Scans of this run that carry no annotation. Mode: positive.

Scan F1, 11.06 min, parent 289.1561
	259.1406 100
	187.1225 86
	184.9752 83
	106.0947 78
	276.1606 76
	152.0000 69
	277.0576 67
	277.1802 66
	149.9240 64
	266.0388 59
	121.9097 50
	276.2896 47

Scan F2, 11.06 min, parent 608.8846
	200.9536 100
	226.9534 22
	135.0069 17
	336.9305 17
	355.0720 16
	606.4139 15
	158.9655 13
	265.9614 13
	129.9919 13
	366.9127 11
	605.3802 11
	123.0463 11
	528.8716 11
	221.0972 11
	606.4482 11
	485.3683 10
	199.0907 10
	366.3487 10
	263.1221 10
	514.9049 10
	606.9188 10
	266.9973 10
	270.9800 10
	268.9618 9
	538.5756 9
	269.9386 9
	281.0504 9
	285.0045 9
	606.8747 9
	378.9380 9
	492.5591 9
	607.3356 9
	134.0001 8
	446.8942 8
	298.9257 8
	495.5894 8

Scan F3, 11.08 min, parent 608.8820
	200.9528 100
	270.9833 38
	135.0006 26
	226.9520 25
	336.9261 23
	355.0713 21
	529.3981 18
	265.9689 18
	357.0830 17
	606.4301 16
	283.3184 15
	356.0594 15
	239.0964 15
	606.6050 15
	344.9688 14
	398.8782 14
	605.9288 14
	268.9977 14
	271.2383 14
	338.9442 14
	373.0760 13
	129.9883 13
	221.0868 13
	341.0118 13
	418.9915 13
	97.0998 12
	420.8879 12
	518.5694 12
	162.9396 12
	205.1283 12
	510.5562 12
	282.3201 12
	413.2712 12
	333.9722 11
	228.9596 11
	357.0567 11

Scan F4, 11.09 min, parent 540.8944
	200.9527 100
	265.9690 50
	282.2795 50
	265.2733 49
	264.2729 46
	197.9765 45
	226.9556 37
	202.9677 31
	158.9654 28
	254.2938 28
	539.2381 28
	129.9883 26
	139.0695 26
	209.0750 26
	163.0743 25
	298.9188 25
	201.9568 24
	268.9618 24
	493.5667 24
	135.0046 21
	520.5699 21
	252.2825 21
	106.9491 21
	265.1469 21
	432.0710 20
	398.8901 19
	437.1535 18
	172.1117 18
	362.9171 17
	230.9273 16
	237.0799 16
	270.9761 14
	538.5913 14
	491.5482 13
	266.9518 13
	362.0380 12

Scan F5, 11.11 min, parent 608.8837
	200.9540 100
	336.9312 81
	226.9539 74
	270.9796 55
	265.9630 43
	404.9276 34
	373.0810 26
	406.9516 26
	355.0775 26
	495.6027 25
	337.9374 23
	388.3087 23
	497.8471 22
	375.0699 21
	158.9643 21
	378.9152 21
	489.1023 21
	542.4734 19
	266.9732 19
	267.1306 19
	353.0965 18
	443.9289 16
	448.9666 16
	284.3028 15
	356.0637 15
	520.5927 15
	606.4174 15
	202.9706 15
	294.9373 15
	454.4908 15
	498.1491 15
	605.4684 15
	135.0064 15
	268.9598 15
	279.1585 15
	339.0065 15

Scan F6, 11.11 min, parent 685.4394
	685.4398 100
	682.3634 35
	619.5377 34
	294.9271 34
	135.0064 33
	270.9761 32
	200.9483 29
	617.8175 29
	683.6361 28
	226.9599 27
	175.0036 26
	448.8443 26
	201.9568 25
	286.9060 25
	298.9217 24
	265.9674 23
	327.9440 22
	620.5350 21
	136.1280 21
	627.5513 20
	239.9723 20
	378.9264 20
	683.7053 20
	484.2202 19
	463.8730 19
	657.1732 19
	553.8426 18
	158.9680 18
	559.0207 17
	683.4380 17
	347.9286 17
	494.5797 17
	192.1460 16
	276.9383 16
	326.9069 16
	682.7222 16

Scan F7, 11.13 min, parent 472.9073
	200.9574 100
	135.0046 57
	158.9642 46
	398.8782 31
	471.3316 30
	339.1605 29
	317.2138 27
	162.9472 27
	132.9860 25
	130.9922 22
	201.9624 22
	422.8336 21
	347.9545 21
	403.2065 21
	434.1378 20
	319.0526 17
	336.1763 16
	423.2102 16
	294.9373 15
	432.4227 14
	137.0793 10
	471.1193 9
	301.1320 9
	281.1371 6
	420.3900 3

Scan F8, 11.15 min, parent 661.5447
	661.5420 100
	226.9558 21
	377.2739 18
	301.2218 15
	135.0041 14
	129.9897 13
	365.2449 13
	366.9242 13
	265.9558 12
	265.9757 12
	322.2600 12
	378.2758 12
	240.9228 11
	329.2391 11
	321.2425 11
	377.2444 11
	495.5717 11
	175.9553 11
	366.2840 11
	239.9723 10
	478.8616 10
	193.0961 10
	230.9333 10
	488.9351 10
	158.9648 9
	336.9284 9
	457.1805 9
	512.4106 9
	227.9639 9
	255.9277 9
	417.3351 9
	411.8564 8
	468.8628 8
	623.0226 8
	339.2888 8
	410.8432 8

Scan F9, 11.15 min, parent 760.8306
	184.0749 100
	494.5717 80
	226.9536 49
	420.8914 44
	265.9689 30
	200.9611 27
	352.9027 27
	158.9663 26
	496.3340 24
	495.5667 23
	336.9320 20
	135.0087 19
	270.9747 19
	136.1140 19
	164.0925 19
	482.2952 18
	354.0208 17
	489.9081 17
	90.9769 16
	294.9438 16
	420.3305 16
	616.5716 16
	691.4183 16
	487.0271 16
	617.6098 16
	183.9751 15
	406.9649 15
	422.8991 15
	499.2557 14
	533.8721 14
	752.0027 14
	354.9018 14
	362.9450 14
	685.0642 14
	226.9074 14
	379.9188 14

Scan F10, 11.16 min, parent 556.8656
	226.9545 100
	129.9897 62
	150.1288 55
	376.8913 54
	158.9672 53
	198.0810 53
	243.9472 45
	283.1094 42
	336.9394 42
	198.9896 41
	270.9794 41
	311.3009 41
	473.8057 40
	517.3012 39
	369.9037 37
	216.9270 36
	422.8500 36
	283.2635 35
	162.9472 35
	220.9542 35
	285.1020 35
	434.8969 35
	298.9171 34
	218.9236 33
	343.1341 33
	351.2291 33
	359.2563 33
	366.8894 32
	495.1686 29
	554.4000 29
	228.9596 28
	382.3043 28
	382.8727 27
	348.8981 26
	240.9211 26
	419.1993 26

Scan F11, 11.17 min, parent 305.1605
	305.1602 100
	91.0556 85
	212.2360 50
	248.1334 19
	290.1276 9
	272.2389 6

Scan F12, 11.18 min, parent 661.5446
	661.5430 100
	226.9519 43
	390.2563 43
	607.4119 41
	265.9609 40
	421.3004 36
	600.5715 34
	659.6346 34
	394.2452 33
	237.1136 32
	272.0846 32
	323.9736 31
	158.9655 30
	161.0171 30
	342.8908 30
	434.8886 30
	377.2765 29
	240.9197 28
	183.0099 27
	551.3397 27
	642.6022 27
	392.3034 27
	659.4659 27
	442.8896 26
	603.5112 26
	352.9058 25
	321.2390 25
	531.4038 23
	559.4960 23
	538.8223 23
	653.0319 23
	216.9271 22
	549.8499 22
	355.9669 21
	622.3025 21
	532.8793 20

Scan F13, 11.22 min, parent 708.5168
	607.3960 100
	663.4594 79
	551.3323 49
	608.4003 37
	664.4583 35
	639.4975 25
	552.3310 13
	158.9653 8
	667.2380 8
	665.4692 8
	640.4991 7
	553.3289 7
	495.2691 6
	226.9490 6
	610.4022 6
	301.0698 6
	607.0757 6
	609.4098 5
	579.9022 5
	309.9960 5
	228.9687 5
	440.2173 5
	609.5742 5
	439.1478 4
	607.7786 4
	602.1039 4
	706.4908 4
	438.8654 4
	494.5753 4
	555.5253 4
	496.2883 4
	200.9568 4
	298.9223 4
	551.4331 4
	608.0274 4
	365.9413 4

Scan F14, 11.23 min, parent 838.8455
	226.9538 100
	173.0814 66
	430.9166 58
	362.9297 54
	685.4450 26
	294.9430 23
	158.9644 22
	176.1243 22
	174.0793 20
	432.9153 19
	175.1236 18
	498.9113 17
	499.9141 17
	835.8817 13
	524.8288 13
	363.9409 13
	175.0773 13
	151.0446 12
	362.9626 12
	566.8967 12
	129.9851 12
	500.9158 12
	560.4709 12
	692.8005 12
	122.0988 12
	634.9366 12
	687.4520 12
	216.9199 11
	530.8644 11
	835.5940 11
	427.9111 10
	493.0893 10
	352.8946 10
	486.8821 10
	548.3762 10
	173.1095 10

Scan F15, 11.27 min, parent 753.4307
	685.4402 100
	686.4441 62
	226.9542 27
	709.3857 23
	687.4479 15
	365.3438 11
	434.8947 11
	710.3785 10
	266.9648 9
	326.8961 9
	750.5505 9
	438.1861 9
	107.9662 9
	298.9257 9
	709.5259 8
	615.5638 8
	352.9133 8
	404.9307 8
	389.3486 8
	711.5269 8
	366.9089 7
	441.2409 7
	692.7848 7
	362.9381 7
	584.8635 7
	707.4792 7
	751.5648 7
	135.1151 7
	292.1209 7
	416.8717 7
	589.5753 7
	609.5398 7
	466.8740 7
	711.3822 7
	689.7604 7
	103.0440 6

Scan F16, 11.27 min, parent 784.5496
	122.0979 100
	184.0748 65
	123.0922 24
	226.9518 24
	663.4413 20
	608.4039 19
	685.4493 18
	124.0854 15
	309.9960 14
	782.5708 13
	378.9237 13
	607.3991 12
	336.9357 12
	724.5551 11
	187.0354 11
	122.1230 11
	146.9876 11
	292.1447 11
	379.9229 10
	612.8708 10
	125.1057 10
	267.2119 10
	402.9388 10
	227.9609 9
	638.8340 9
	239.9661 9
	452.3168 9
	200.9596 9
	606.4678 9
	686.4557 9
	132.0856 9
	270.9756 9
	488.8662 9
	107.0747 9
	362.9482 9
	380.9514 9

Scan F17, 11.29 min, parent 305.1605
	305.1623 100
	149.0626 65
	213.2539 54
	212.2364 54
	261.1436 47
	91.0551 46
	291.1930 46
	303.1591 45
	151.9681 36
	131.9575 15

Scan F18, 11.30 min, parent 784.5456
	122.0974 100
	184.0770 56
	226.9554 29
	664.4615 17
	362.9353 16
	174.9430 15
	686.4619 11
	430.9206 10
	270.9788 10
	242.9411 10
	336.9341 9
	185.0766 8
	265.9559 8
	337.2901 8
	552.3314 8
	259.1695 8
	294.9348 8
	538.9239 8
	123.0945 8
	363.9338 8
	124.0847 8
	306.9410 8
	641.5835 7
	218.9236 7
	243.9378 7
	647.5862 7
	197.9774 7
	455.1784 7
	553.3602 7
	607.3944 7
	573.1501 7
	200.9483 7
	244.9273 7
	281.9352 7
	453.3714 7
	598.8657 7

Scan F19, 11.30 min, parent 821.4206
	685.4434 100
	226.9529 83
	686.4454 50
	161.1082 48
	184.0750 39
	819.4780 37
	197.0735 35
	760.5461 35
	226.9824 34
	747.6321 34
	146.9803 34
	346.9603 33
	158.1010 30
	617.6098 28
	157.0816 28
	197.9802 28
	362.9436 28
	558.8513 28
	570.8506 28
	480.8365 27
	656.8160 27
	271.0580 27
	390.8581 27
	285.1188 26
	134.9972 26
	499.9096 25
	308.1801 25
	156.9844 24
	294.9407 24
	447.8961 24
	751.4570 24
	730.9117 23
	778.5050 22
	804.8621 22
	818.9995 22
	158.9671 22

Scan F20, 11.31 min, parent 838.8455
	430.9184 100
	362.9303 56
	226.9530 46
	498.9032 46
	158.9657 25
	173.0772 22
	566.8931 17
	835.6246 15
	431.9189 13
	341.3080 11
	172.1143 11
	835.5394 11
	685.4028 11
	294.9339 10
	687.4520 10
	175.1285 10
	178.1613 10
	663.4737 9
	712.1799 9
	362.2917 9
	265.9570 9
	567.8878 9
	295.9533 9
	448.9413 8
	488.8779 8
	695.6164 8
	755.5872 8
	227.0034 8
	432.9232 8
	836.6414 8
	270.9794 8
	502.9222 8
	518.2703 8
	653.5460 8
	789.4044 8
	363.9313 8

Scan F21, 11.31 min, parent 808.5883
	150.1293 100
	226.9552 20
	808.5909 12
	750.5222 7
	401.9324 5
	265.9664 5
	469.9286 4
	404.9130 4
	430.9196 4
	296.9436 4
	749.5200 4
	158.9627 4
	625.5229 4
	148.1151 3
	135.0064 3
	472.9005 3
	477.2168 3
	607.8900 3
	601.2008 3
	91.0566 3
	151.1327 3
	184.0761 3
	603.5356 3
	129.9897 3
	468.8068 3
	134.1015 3
	379.9227 3
	500.9203 3
	242.9318 3
	337.2828 3
	167.0940 3
	336.9296 3
	615.7861 3
	494.5576 3
	791.5195 2
	270.9817 2

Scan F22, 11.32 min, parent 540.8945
	200.9553 100
	135.0030 62
	158.9686 33
	336.9346 32
	226.9464 26
	265.9641 25
	501.0093 24
	190.0605 21
	265.9966 20
	282.3264 18
	290.8806 18
	145.0252 18
	492.5437 18
	268.9618 17
	318.3385 17
	240.9259 16
	198.9836 15
	284.2994 15
	467.8679 15
	521.3195 15
	227.9549 15
	497.4475 15
	523.5410 15
	270.9795 14
	298.9120 14
	507.2967 14
	208.9455 13
	338.9846 13
	522.5062 13
	242.9225 13
	197.9718 12
	537.5803 12
	337.1695 11
	538.2911 11
	538.3788 11
	538.6190 11

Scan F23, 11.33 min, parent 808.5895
	150.1294 100
	808.5895 24
	226.9529 19
	135.1065 10
	151.1278 9
	265.9673 9
	146.9838 9
	362.9414 9
	625.5203 9
	749.5153 8
	336.9359 6
	623.2759 6
	340.2866 5
	601.8500 5
	158.9656 5
	159.9683 5
	533.1136 5
	524.3183 5
	255.1323 5
	488.8919 5
	603.5796 5
	201.9653 5
	667.5965 5
	603.5383 5
	294.9411 4
	380.9319 4
	401.9465 4
	636.8738 4
	146.1731 4
	184.0750 4
	242.9287 4
	401.1271 4
	434.1170 4
	634.8714 4
	208.0001 4
	361.2816 4

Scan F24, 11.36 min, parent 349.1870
	349.1860 100
	293.1354 10
	269.7326 2

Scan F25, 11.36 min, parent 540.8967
	200.9534 100
	284.2926 53
	270.9844 36
	129.9872 36
	302.3096 30
	336.9284 28
	282.3214 27
	298.9120 27
	123.0418 27
	149.0213 25
	538.5966 25
	522.5225 24
	159.0408 24
	242.9473 24
	135.0042 22
	256.2589 22
	123.1147 20
	389.2701 20
	492.5493 20
	203.0273 19
	504.5079 19
	265.9603 18
	506.4991 18
	267.2933 17
	132.9860 17
	256.2876 17
	266.2833 17
	488.8427 17
	523.5377 17
	406.8393 16
	158.9684 16
	159.9733 15
	254.2747 15
	499.3714 15
	226.9568 14
	286.3130 14

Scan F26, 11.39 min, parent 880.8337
	540.8948 100
	217.1052 92
	226.9531 76
	676.8671 64
	472.9079 60
	563.5444 43
	608.8774 40
	541.8895 39
	810.5861 38
	216.9257 37
	487.8575 36
	876.6207 36
	469.9523 35
	808.5847 35
	269.9713 32
	519.5170 32
	609.8740 32
	782.5806 32
	373.2605 31
	542.9219 31
	430.9173 31
	678.9210 31
	748.3669 31
	877.1099 31
	401.9606 30
	573.8698 30
	333.9577 29
	877.6268 29
	572.5880 28
	270.9839 28
	294.9544 28
	693.8538 28
	831.5546 28
	877.5510 28
	470.9287 27
	605.9099 27

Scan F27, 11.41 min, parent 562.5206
	562.5214 100
	226.9525 58
	560.5286 23
	216.9228 19
	357.1507 18
	158.9665 17
	273.1394 17
	434.8264 16
	406.7670 15
	377.9236 13
	239.0790 12
	251.9507 12
	560.3748 11
	203.0386 11
	264.8974 11
	488.8515 10
	140.9581 10
	298.3548 10
	559.2560 10
	355.1863 10
	468.8499 10
	282.3264 9
	493.1733 9
	525.2620 9
	425.1367 9
	301.2183 8
	366.0326 8
	520.8606 8
	364.0705 7
	559.5196 7
	246.1185 6
	554.7281 6
	322.2779 5
	400.7924 5

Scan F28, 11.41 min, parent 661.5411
	661.5450 100
	226.9582 52
	301.1561 34
	320.9680 28
	294.9496 25
	222.1777 22
	135.0041 22
	354.8713 21
	347.0233 20
	305.1827 19
	659.4608 19
	624.8520 19
	218.9236 18
	470.9206 18
	260.9475 18
	434.9011 18
	552.3261 17
	362.9398 17
	658.3982 17
	265.9674 16
	410.8634 16
	389.9536 15
	575.4584 14
	336.9284 14
	540.8939 14
	285.0247 13
	599.3723 13
	528.1349 13
	658.5309 13
	133.9886 12
	551.3536 12
	658.5820 12
	158.9730 12
	638.7737 12

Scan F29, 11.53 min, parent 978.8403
	599.5038 100
	783.6890 43
	355.2914 41
	880.7443 41
	599.6110 37
	974.7307 31
	975.7127 31
	565.3202 28
	665.5771 27
	974.7658 27
	123.1147 26
	335.2610 25
	882.7478 25
	600.5444 25
	617.5172 24
	898.7780 24
	913.7031 24
	600.5024 24
	879.3392 24
	978.8443 23
	566.8875 22
	618.5152 21
	976.7662 21
	597.5027 21
	976.7040 20
	840.5027 20
	598.4941 19
	904.5281 19
	974.7551 18
	638.8391 18
	767.6373 18
	973.7704 18
	943.9074 17
	955.8005 17
	881.7724 16
	973.7208 16

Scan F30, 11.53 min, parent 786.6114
	184.0760 100
	150.1336 19
	652.5437 14
	127.0028 13
	378.9186 12
	729.4758 12
	651.5104 12
	786.6066 11
	604.6068 11
	185.8397 10
	187.8664 10
	647.5507 10
	668.5945 10
	730.2231 10
	641.5532 10
	783.6778 10
	603.6236 10
	783.5441 10
	378.8915 9
	164.0058 8
	761.3751 8
	271.3399 7
	185.0808 7
	783.5051 7
	783.6126 7
	784.5639 6
	606.5560 6
	663.3917 6
	783.5928 5
	779.1160 4
	665.0484 4
	664.2275 3
	354.1369 1
	449.1310 1
	567.1909 1

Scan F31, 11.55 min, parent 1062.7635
	955.7579 100
	956.7579 71
	957.7495 59
	515.8899 49
	879.7609 47
	407.2247 45
	711.8188 45
	430.9258 44
	957.8135 44
	617.5208 41
	130.1576 40
	779.8328 40
	879.3038 38
	226.9584 38
	958.8155 37
	722.9114 35
	516.9210 33
	820.6292 33
	719.8752 31
	392.2916 30
	880.7858 30
	923.7711 30
	855.8331 29
	488.8779 28
	828.9110 28
	815.8472 27
	787.8340 26
	986.5434 26
	666.4965 25
	652.9606 24
	957.4255 23
	398.3537 22
	651.8525 22
	906.8819 21
	958.4912 20
	960.9203 20

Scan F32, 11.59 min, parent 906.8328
	430.9156 100
	498.9069 90
	226.9495 76
	774.5397 35
	499.9116 30
	362.9287 27
	566.8932 22
	397.3256 20
	294.9390 18
	481.0984 17
	158.9630 17
	633.8337 15
	227.9565 14
	634.9566 14
	760.7931 14
	891.7406 14
	723.5590 14
	834.5933 14
	326.9213 13
	878.8023 13
	283.0089 13
	431.9255 13
	632.9773 13
	211.1000 12
	255.1323 12
	364.2490 12
	559.9198 12
	369.2112 12
	425.9167 12
	498.8334 12
	702.8788 12
	710.8634 12
	567.9024 11
	638.7757 11
	667.1030 11
	794.8433 11

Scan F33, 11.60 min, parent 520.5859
	520.5870 100
	158.9705 26
	518.3909 23
	150.1282 19
	393.3053 18
	447.2056 18
	455.8963 17
	226.9524 16
	97.1018 16
	518.3201 16
	199.0738 15
	365.3247 15
	482.8504 14
	517.3827 14
	463.3416 14
	270.7174 13
	517.5441 13
	204.9858 13
	271.3202 13
	129.9897 12
	255.1196 12
	151.1009 12
	130.1576 11
	381.3049 10
	383.1375 10
	340.9588 10
	516.6541 10
	485.2324 9
	450.3254 8
	516.6044 8
	450.3593 8
	472.7925 7
	464.8979 6
	516.4279 6
	151.0715 4

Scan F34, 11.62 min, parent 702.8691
	226.9532 100
	362.9306 37
	294.9417 18
	158.9644 15
	184.0746 11
	227.9549 10
	430.9170 10
	339.2977 8
	107.0850 6
	501.4415 6
	295.9547 5
	670.8813 5
	700.7436 5
	295.0193 4
	563.4758 4
	339.2154 4
	659.5937 4
	361.2281 4
	430.1412 4
	639.4982 4
	701.1071 4
	337.7838 4
	515.8989 4
	311.2623 4
	422.8991 4
	174.9352 3
	309.1136 3
	499.9274 3
	478.8921 3
	606.8550 3
	364.9369 3
	567.3615 3
	514.1826 3
	633.5231 3
	568.8177 3
	297.0362 3

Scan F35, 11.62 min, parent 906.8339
	430.9197 100
	362.9301 85
	226.9536 61
	566.8918 55
	498.9019 52
	158.9614 35
	294.9429 32
	363.9414 25
	431.9109 22
	197.9774 20
	499.9047 20
	702.8683 18
	745.8156 18
	298.9326 18
	184.0777 17
	139.1516 17
	556.8864 15
	216.9257 14
	227.9576 14
	573.1453 14
	796.6173 14
	241.0834 14
	897.8844 13
	903.7344 13
	566.9313 13
	587.1808 13
	313.0098 13
	665.0228 13
	360.9973 12
	563.8636 12
	592.8901 12
	553.8940 12
	634.8922 12
	754.7941 12
	830.6996 12
	312.0493 12

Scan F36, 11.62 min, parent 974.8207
	226.9541 100
	566.8993 86
	362.9279 59
	634.8915 43
	430.9190 42
	498.9143 28
	431.9800 24
	228.9566 24
	338.1094 22
	200.9594 22
	767.6025 22
	568.9222 21
	605.9337 21
	540.9031 21
	635.8546 21
	728.2615 21
	295.9362 20
	972.7548 20
	270.9799 19
	499.9273 19
	809.7590 19
	835.6162 19
	971.7159 18
	706.8470 18
	158.9663 18
	770.8662 17
	771.8558 16
	971.7966 16
	615.4996 16
	703.8377 16
	859.8376 16
	441.3078 16
	502.6098 16
	567.8783 16
	742.6992 16
	838.8879 16

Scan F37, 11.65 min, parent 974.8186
	498.9088 100
	226.9547 98
	430.9203 73
	566.8959 71
	702.8790 54
	971.7326 46
	158.9659 45
	362.9209 36
	580.9043 35
	634.8920 34
	635.9013 34
	167.0811 32
	630.8260 31
	828.7906 31
	200.9540 30
	842.5927 29
	660.8124 28
	265.9694 26
	181.0230 26
	636.8786 26
	219.0977 25
	956.7729 24
	227.9549 24
	765.2681 24
	783.3213 23
	830.6996 23
	179.0656 22
	557.4031 22
	437.1868 22
	638.8642 22
	972.7238 22
	502.8731 21
	834.6163 21
	837.9371 21
	871.9013 21
	339.0725 21

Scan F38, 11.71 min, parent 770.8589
	226.9539 100
	362.9295 57
	430.9189 32
	498.8982 20
	227.9571 17
	431.9107 17
	767.6244 15
	158.9668 15
	294.9412 15
	566.8953 13
	363.9393 11
	767.2679 9
	768.5920 9
	768.5508 9
	135.0018 8
	381.1883 8
	545.3185 8
	602.5142 8
	699.3640 8
	566.8571 8
	274.0809 8
	362.9899 8
	195.0051 8
	364.9102 8
	768.3419 7
	200.9512 7
	361.7881 7
	184.0736 7
	265.9640 7
	485.3288 7
	433.2384 7
	767.3505 7
	767.6869 7
	615.5046 6
	712.5252 6
	768.6694 6

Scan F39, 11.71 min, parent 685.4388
	685.4394 100
	226.9537 83
	615.5001 68
	366.9051 39
	616.4968 33
	129.9874 32
	413.1862 31
	650.9077 28
	683.4271 27
	402.3078 26
	459.9080 25
	230.9267 23
	336.9320 22
	368.8136 22
	265.9609 21
	617.4994 21
	505.8722 21
	503.4401 20
	158.9660 19
	619.5402 19
	462.8491 19
	268.9455 18
	618.4063 18
	487.0051 17
	305.9725 17
	200.9510 16
	294.9407 16
	353.0927 16
	549.5699 16
	216.9287 16
	298.9188 16
	329.2464 16
	469.8976 16
	482.1553 16
	344.1339 15
	573.5313 15

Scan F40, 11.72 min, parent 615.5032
	615.5035 100
	407.3251 45
	218.9147 44
	613.3522 43
	574.8904 42
	402.8469 42
	272.9848 39
	345.2831 39
	242.0826 38
	208.9512 37
	200.9522 35
	229.1554 34
	226.9572 33
	276.9477 33
	613.4572 33
	197.9718 33
	511.4965 33
	259.1310 32
	206.8965 31
	213.0854 31
	348.8647 31
	424.8659 31
	613.5253 30
	559.3642 29
	525.9784 29
	158.9655 28
	343.1332 27
	481.2904 27
	90.9807 27
	162.9396 27
	430.9837 27
	508.8533 24
	555.4080 24
	172.1143 24
	214.9954 24
	434.9094 24

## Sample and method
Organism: Homo sapiens
Acquired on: maXis
Extract: ethyl acetate then methanol
Material: sputum
Method: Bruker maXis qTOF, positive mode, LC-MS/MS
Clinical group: cystic fibrosis
Dataset: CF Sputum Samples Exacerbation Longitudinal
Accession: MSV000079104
